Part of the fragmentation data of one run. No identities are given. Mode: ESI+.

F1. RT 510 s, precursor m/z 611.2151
129.986 632
181.948 706
199.140 794
227.210 720
255.191 647
283.263 823
310.308 706
400.993 676
488.171 1000
609.353 985

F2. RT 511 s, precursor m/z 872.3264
213.095 726
259.094 439
277.107 595
287.090 1000
305.105 430
323.106 680
379.173 527
704.442 435
815.565 388
870.606 747

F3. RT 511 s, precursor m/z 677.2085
129.989 1000
184.890 523
191.072 489
201.175 500
283.919 545
338.349 489
505.315 659
566.424 523
644.076 523
675.474 886

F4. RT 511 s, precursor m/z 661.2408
161.059 369
179.070 301
189.053 221
207.066 487
225.076 1000
377.193 275
489.318 286
549.338 297
601.442 501
602.450 305

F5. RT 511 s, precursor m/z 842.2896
254.154 309
282.145 356
300.157 1000
318.171 401
346.161 906
558.297 274
670.405 419
670.439 267
782.545 380
783.565 469

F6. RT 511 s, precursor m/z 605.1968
151.076 260
161.057 228
179.073 303
197.079 249
225.074 624
226.085 260
433.251 240
493.279 1000
494.267 260
545.377 280

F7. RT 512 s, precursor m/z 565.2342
157.081 148
158.965 490
226.954 188
352.800 130
389.365 133
532.347 249
562.365 235
562.471 148
563.051 142
563.375 1000

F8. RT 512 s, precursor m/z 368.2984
127.113 900
134.995 680
184.878 460
185.816 720
210.131 600
251.121 700
324.247 760
324.324 1000
325.330 720
357.146 520

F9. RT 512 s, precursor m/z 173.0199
115.052 479
144.082 469
145.074 521
156.076 449
157.086 531
158.093 418
159.093 367
160.096 1000
168.067 204
170.096 510

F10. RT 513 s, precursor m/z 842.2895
254.150 301
272.164 436
282.142 539
300.158 562
318.171 396
346.162 776
364.172 420
670.424 382
782.554 1000
783.564 361

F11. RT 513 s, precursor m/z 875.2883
226.951 339
241.084 346
259.094 736
323.113 1000
700.492 348
755.548 289
815.562 289
872.623 666
873.415 289
873.608 484

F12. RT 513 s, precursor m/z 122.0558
103.971 238
106.066 663
107.074 1000
107.093 130
120.082 207

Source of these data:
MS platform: maXis
Method: Bruker maXis qTOF, C18, positive ESI, data-dependent MS/MS
Run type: standard
Material: 3-Methoxy-dictamnine-4-(2,3,4-trimethoxy)-benzoic acid
Extract: methanol
Data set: Pretwick Phytochemical Library (NIH)
Repository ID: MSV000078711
